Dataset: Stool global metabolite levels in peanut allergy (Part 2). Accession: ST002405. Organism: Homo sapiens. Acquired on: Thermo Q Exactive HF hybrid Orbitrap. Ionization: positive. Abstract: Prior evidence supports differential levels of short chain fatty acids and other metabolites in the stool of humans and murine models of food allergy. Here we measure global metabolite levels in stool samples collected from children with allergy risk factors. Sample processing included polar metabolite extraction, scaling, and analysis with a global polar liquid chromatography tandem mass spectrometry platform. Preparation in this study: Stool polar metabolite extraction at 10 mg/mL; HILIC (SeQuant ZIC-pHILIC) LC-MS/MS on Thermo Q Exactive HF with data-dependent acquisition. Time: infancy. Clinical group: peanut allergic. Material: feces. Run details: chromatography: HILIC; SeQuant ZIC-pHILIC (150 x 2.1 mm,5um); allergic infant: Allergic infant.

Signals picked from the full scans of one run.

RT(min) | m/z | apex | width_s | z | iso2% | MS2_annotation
15.66 | 131.1444 | 1.3e6 | 4 | - | - |
15.68 | 104.1075 | 1.3e8 | 27 | 1 | - |
15.73 | 131.1181 | 3.8e8 | 27 | 1 | - |
15.75 | 114.0917 | 4.6e7 | 28 | 1 | - |
15.75 | 72.0816 | 1.3e6 | 15 | 1 | - |
15.77 | 132.1153 | 2.2e6 | 25 | 1 | - |
15.77 | 131.1451 | 2.0e6 | 5 | 1 | - |
15.79 | 74.0972 | 6.9e6 | 28 | 1 | - |
15.88 | 131.1451 | 1.5e6 | 5 | - | - |
15.88 | 131.0904 | 1.1e6 | 9 | - | - |
16.07 | 90.0920 | 1.2e6 | 27 | 1 | - |
16.11 | 118.0867 | 1.9e6 | 27 | 1 | - |
16.17 | 175.1443 | 1.4e7 | 20 | 1 | - |
16.23 | 235.1806 | 3.5e6 | 53 | - | - | C14H23N2O+
16.25 | 166.1076 | 3.4e6 | 23 | - | - |
16.30 | 104.0712 | 1.1e6 | 27 | - | - |
16.47 | 162.1128 | 9.8e5 | 30 | 1 | - |
16.49 | 203.1505 | 1.1e7 | 22 | 1 | - |
16.68 | 205.1550 | 1.5e6 | 14 | 1 | - |
16.71 | 118.0867 | 2.7e6 | 30 | 1 | - |
16.71 | 146.1178 | 2.5e6 | 5 | - | - |
16.71 | 145.1338 | 1.8e6 | 6 | - | - |
16.71 | 116.0711 | 1.1e6 | 6 | - | - |
16.81 | 146.1179 | 1.3e6 | 8 | - | - |
16.90 | 121.0411 | 1.1e6 | 28 | 1 | - |
16.94 | 138.0915 | 2.3e8 | 57 | 1 | - | C8H12NO+
16.94 | 121.0652 | 2.0e8 | 58 | 1 | - | C8H9O+
16.98 | 91.0549 | 1.7e6 | 47 | - | - |
17.00 | 103.0548 | 3.3e6 | 48 | - | - |
17.00 | 118.0656 | 3.1e6 | 49 | 1 | - |
17.00 | 235.1809 | 2.2e6 | 9 | 1 | - | C14H23N2O+
17.00 | 138.1204 | 1.2e6 | 10 | 1 | - |
17.02 | 121.0894 | 1.1e6 | 21 | 1 | - |
17.05 | 182.1025 | 1.5e7 | 35 | 1 | - |
17.07 | 164.1283 | 1.1e7 | 25 | 1 | - |
17.13 | 121.0410 | 1.0e6 | 8 | - | - |
17.19 | 138.1213 | 1.1e6 | 10 | 1 | - |
17.27 | 138.0625 | 9.5e5 | 21 | 1 | - |
17.29 | 189.1599 | 5.6e7 | 22 | 1 | - |
17.52 | 167.1182 | 7.2e6 | 26 | 1 | - |
17.63 | 133.0975 | 4.8e6 | 24 | 1 | - |
17.65 | 185.1400 | 5.2e6 | 26 | 1 | - | C8H17N4O+
17.69 | 103.0872 | 7.1e6 | 28 | - | - |
17.71 | 118.0867 | 3.5e6 | 5 | 1 | - |
17.71 | 116.0711 | 2.9e6 | 14 | 1 | - |
17.75 | 86.0608 | 4.9e6 | 29 | - | - |
18.05 | 135.1019 | 1.9e6 | 90 | - | - |
18.08 | 117.1028 | 1.1e6 | 24 | 1 | - |
18.17 | 161.1287 | 1.1e7 | 23 | 1 | - |
18.17 | 130.0867 | 1.0e6 | 20 | - | - |
18.17 | 164.0673 | 9.9e5 | 46 | - | - |
18.30 | 144.1022 | 1.8e6 | 25 | 1 | - |
18.30 | 319.1614 | 1.8e6 | 17 | 1 | - | C12H23N4O6+
18.30 | 128.9539 | 1.7e6 | 104 | - | - |
18.62 | 178.1076 | 5.2e6 | 33 | - | - |
18.70 | 113.0846 | 1.6e6 | 16 | - | - |
18.74 | 83.0611 | 2.0e6 | 35 | - | - |
18.74 | 112.0658 | 9.6e5 | 5 | - | - |
18.76 | 112.1092 | 9.5e5 | 11 | 1 | - |
18.78 | 95.0610 | 2.0e7 | 68 | 1 | - |
18.82 | 156.0772 | 1.3e6 | 33 | 1 | - |
18.89 | 112.0874 | 1.8e8 | 70 | 1 | - | C5H10N3+
18.89 | 72.0816 | 1.9e7 | 35 | 1 | - |
18.89 | 113.0846 | 2.0e6 | 47 | 1 | - |
18.97 | 86.0971 | 3.3e6 | 40 | - | - |
19.33 | 147.1130 | 4.1e7 | 21 | 1 | - |
19.33 | 130.0866 | 5.4e6 | 19 | 1 | 3 |
19.33 | 169.0951 | 2.3e6 | 19 | 1 | - |
19.35 | 115.0870 | 5.6e6 | 27 | 1 | - |
19.35 | 155.1273 | 1.0e6 | 15 | - | - |
19.37 | 132.1134 | 2.9e7 | 27 | 1 | - |
19.42 | 84.0815 | 1.8e6 | 40 | 1 | - |
19.69 | 138.0916 | 1.8e6 | 50 | 1 | - |
20.12 | 137.0712 | 3.2e6 | 28 | 1 | - |
20.23 | 100.1127 | 4.4e6 | 62 | 1 | - |
20.35 | 175.1192 | 2.9e7 | 28 | 1 | - |
20.44 | 185.1274 | 7.7e6 | 28 | - | - |
21.83 | 132.1134 | 2.0e6 | 35 | - | - |
22.22 | 144.0810 | 2.1e6 | 130 | - | - | C10H10N+
22.22 | 161.1076 | 1.7e6 | 127 | 1 | - | C10H13N2+
23.10 | 188.1760 | 3.5e6 | 379 | - | - | C9H22N3O+
23.36 | 123.0407 | 1.5e6 | 700 | - | - |
23.94 | 164.0672 | 1.1e6 | 450 | - | - |
25.61 | 86.0972 | 2.3e6 | 337 | - | - |
25.74 | 103.1236 | 3.2e6 | 330 | - | - |
26.28 | 128.9538 | 4.6e6 | 135 | 1 | - |
26.38 | 168.9463 | 1.2e6 | 110 | - | - |
27.43 | 144.9277 | 1.2e6 | 17 | - | - |
27.70 | 250.0512 | 1.7e6 | 36 | - | - |
27.74 | 160.9016 | 3.9e6 | 35 | 1 | 9 |
27.74 | 96.9283 | 2.1e6 | 25 | - | - |
27.77 | 176.8756 | 8.3e6 | 22 | 1 | 21 |
27.77 | 138.9197 | 1.3e6 | 23 | - | - |
27.79 | 94.9303 | 1.3e7 | 26 | - | - |
27.83 | 78.9565 | 1.4e6 | 46 | - | - |
28.32 | 144.9277 | 1.1e6 | 30 | - | - |
